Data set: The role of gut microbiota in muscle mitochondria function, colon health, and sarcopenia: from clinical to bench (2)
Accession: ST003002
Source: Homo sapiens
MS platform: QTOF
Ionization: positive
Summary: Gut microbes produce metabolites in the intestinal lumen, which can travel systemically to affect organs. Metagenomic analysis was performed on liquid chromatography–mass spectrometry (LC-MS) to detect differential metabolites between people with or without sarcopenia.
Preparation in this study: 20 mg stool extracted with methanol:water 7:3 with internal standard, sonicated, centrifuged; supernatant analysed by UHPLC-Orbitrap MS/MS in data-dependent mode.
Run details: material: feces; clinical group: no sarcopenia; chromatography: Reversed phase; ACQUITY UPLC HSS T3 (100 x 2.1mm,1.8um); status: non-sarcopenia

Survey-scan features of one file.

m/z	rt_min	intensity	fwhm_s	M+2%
251.1	3.55	2.7e3	3	-
193.1	3.55	2.5e3	3	-
267.1	3.55	1.9e3	3	-
552.3	3.57	1.8e3	3	-
604.4	3.58	3.4e4	2	3
609.3	3.59	1.5e4	2	4
453.3	3.61	2.0e3	3	-
271.1	3.62	1.4e5	3	1
249.1	3.62	1.9e4	3	-
185.0	3.62	1.4e4	3	-
157.0	3.62	1.1e4	3	-
139.0	3.62	8.9e3	3	-
287.1	3.62	7.3e3	3	6
347.1	3.62	5.5e3	4	-
203.1	3.62	5.5e3	3	-
293.1	3.62	4.6e3	3	-
519.2	3.62	3.8e3	3	-
111.0	3.62	2.9e3	3	-
535.1	3.62	2.3e3	2	-
557.1	3.62	1.9e3	2	-
564.4	3.63	5.2e4	3	2
569.3	3.63	1.4e4	3	3
203.1	3.63	4.2e3	3	-
585.3	3.63	2.2e3	3	-
369.0	3.64	2.3e3	4	-
170.1	3.67	1.9e3	5	-
648.4	3.68	3.3e4	2	3
653.3	3.68	1.3e4	2	4
229.2	3.69	4.8e3	5	-
211.1	3.69	2.2e3	3	-
265.1	3.70	2.2e3	3	-
608.4	3.73	3.9e4	2	3
613.3	3.73	1.1e4	2	-
692.4	3.78	2.6e4	2	3
99.0	3.78	2.2e4	12	-
475.3	3.78	1.3e4	2	-
697.4	3.78	9.4e3	2	5
453.3	3.79	1.5e4	3	-
227.1	3.80	1.9e3	4	-
652.4	3.83	2.4e4	2	3
657.4	3.83	6.0e3	3	-
736.4	3.87	1.6e4	2	5
741.4	3.87	5.5e3	2	-
498.8	3.88	3.3e3	4	-
235.1	3.89	3.9e3	3	-
257.1	3.89	3.3e3	2	-
496.3	3.89	3.2e3	4	-
974.6	3.89	1.9e3	3	-
922.0	3.90	1.2e5	18	-
696.4	3.91	1.1e4	2	5
701.4	3.91	3.3e3	2	-
229.2	3.93	4.0e3	1	-
1018.6	3.94	2.1e3	4	-
780.5	3.95	7.7e3	3	6
518.3	3.95	6.2e3	4	-
520.8	3.95	6.0e3	4	-
785.4	3.95	2.9e3	3	-
521.3	3.95	2.7e3	4	-
518.8	3.96	2.9e3	4	-
307.1	3.98	2.2e4	3	2
740.5	3.99	5.3e3	3	-
540.3	4.01	9.9e3	4	-
542.8	4.01	7.9e3	4	-
540.8	4.01	4.8e3	4	-
543.3	4.01	3.8e3	4	-
494.2	4.01	3.7e3	3	-
1062.6	4.01	2.9e3	4	14
545.3	4.02	2.1e3	4	-
824.5	4.03	4.0e3	2	-
510.2	4.04	3.5e3	3	-
562.3	4.06	1.5e4	3	-
564.8	4.06	1.2e4	3	-
562.8	4.06	6.8e3	4	-
565.3	4.06	6.0e3	4	-
567.3	4.06	2.7e3	4	-
784.5	4.07	2.1e3	3	-
146.1	4.08	1.0e4	3	-
130.1	4.08	2.5e3	3	-
584.4	4.11	1.8e4	4	-
584.9	4.11	8.8e3	4	-
594.8	4.11	2.0e3	4	-
586.8	4.12	1.5e4	4	-
587.3	4.12	7.3e3	4	-
589.3	4.12	3.3e3	4	-
243.1	4.12	2.9e3	3	-
589.8	4.12	2.1e3	4	-
606.9	4.16	1.1e4	3	-
611.8	4.16	2.4e3	3	-
606.4	4.17	2.3e4	3	-
608.8	4.17	2.0e4	3	-
609.3	4.17	1.0e4	3	-
611.3	4.17	4.9e3	4	-
616.8	4.17	2.5e3	4	-
526.3	4.18	1.9e3	3	-
922.0	4.20	1.2e5	6	-
628.4	4.21	2.3e4	3	-
630.9	4.21	2.0e4	3	-
628.9	4.21	1.3e4	3	-
631.4	4.21	1.0e4	3	-
633.3	4.21	4.1e3	4	-
638.8	4.21	2.5e3	4	-
633.8	4.21	2.5e3	4	-
335.2	4.23	6.2e3	3	-
548.3	4.23	2.6e3	3	-
550.8	4.23	1.9e3	3	-
650.4	4.26	1.8e4	3	2
652.9	4.26	1.7e4	3	-
650.9	4.26	1.1e4	4	-
653.4	4.26	9.7e3	3	-
655.4	4.26	4.0e3	4	-
655.9	4.26	2.1e3	4	-
660.9	4.26	2.0e3	4	-
218.2	4.28	1.3e4	3	-
570.4	4.28	2.8e3	3	-
572.8	4.28	2.4e3	3	-
672.4	4.30	1.4e4	4	-
674.9	4.30	1.4e4	4	-
672.9	4.30	9.3e3	4	-
675.4	4.30	8.2e3	4	-
677.4	4.30	3.2e3	4	-
677.9	4.30	2.1e3	4	-
637.3	4.31	1.0e4	3	-
455.2	4.31	4.9e3	3	28
592.4	4.33	3.9e3	3	-
594.8	4.33	2.7e3	3	-
592.9	4.33	2.1e3	3	-
595.3	4.33	2.0e3	3	-
694.4	4.34	1.2e4	4	-
696.9	4.34	1.1e4	3	-
694.9	4.34	7.6e3	3	-
697.4	4.34	6.8e3	3	-
699.4	4.34	2.7e3	4	-
185.1	4.35	6.2e4	7	-
89.1	4.35	3.4e3	8	-
163.1	4.37	1.1e4	7	-
107.1	4.37	4.3e3	7	-
261.1	4.37	3.1e3	6	-
716.4	4.37	8.9e3	3	-
718.9	4.37	6.9e3	4	-
716.9	4.37	6.1e3	3	-
719.4	4.37	4.6e3	4	-
614.4	4.37	4.6e3	3	-
186.1	4.37	3.2e3	7	-
616.9	4.37	2.9e3	3	-
614.9	4.37	2.4e3	3	-
262.2	4.41	4.3e3	3	-
738.4	4.42	5.7e3	4	-
281.0	4.42	5.5e3	3	7
740.9	4.42	4.9e3	4	-
636.4	4.42	4.2e3	3	-
738.9	4.42	4.1e3	4	-
741.4	4.42	3.1e3	4	-
638.9	4.42	2.9e3	3	-
636.9	4.42	2.4e3	3	-
470.3	4.42	2.2e3	4	-
639.4	4.42	2.0e3	3	-
361.2	4.44	3.4e3	3	-
182.1	4.44	2.5e3	2	-
760.5	4.45	4.0e3	4	-
762.9	4.45	2.8e3	4	-
761.0	4.45	2.5e3	4	-
361.1	4.45	2.1e3	3	-
763.4	4.45	2.0e3	8	-
658.4	4.46	4.4e3	3	-
660.9	4.46	2.7e3	3	-
658.9	4.46	2.6e3	3	-
661.4	4.46	2.0e3	2	-
237.2	4.47	6.4e4	2	1
178.1	4.48	1.9e4	3	-
259.1	4.48	1.0e4	3	-
177.1	4.48	8.9e3	3	-
473.3	4.48	8.4e3	2	-
315.1	4.48	6.3e3	3	-
782.5	4.48	2.2e3	8	-
680.4	4.50	4.0e3	3	-
682.9	4.50	2.6e3	3	-
680.9	4.50	2.4e3	3	-
611.3	4.52	6.0e3	4	6
704.9	4.53	2.2e3	3	-
702.9	4.53	2.2e3	3	-
702.4	4.54	3.3e3	3	-
724.4	4.57	2.5e3	3	-
726.9	4.57	1.9e3	3	-
207.2	4.58	2.1e3	2	-
455.2	4.61	7.6e3	3	29
181.0	4.61	2.9e3	4	-
448.3	4.61	2.5e3	3	-
430.3	4.61	2.1e3	3	-
229.1	4.62	7.8e3	4	-
207.2	4.62	6.7e3	4	-
420.2	4.63	5.7e3	4	-
408.2	4.67	2.3e3	2	-
595.4	4.71	8.1e5	2	5
593.3	4.72	2.0e4	8	-
617.3	4.72	1.2e4	4	6
633.3	4.72	2.2e3	5	-
625.4	4.78	2.2e4	4	4
321.2	4.81	8.6e3	3	-
343.2	4.81	2.7e3	3	-
335.2	4.90	2.4e3	3	-
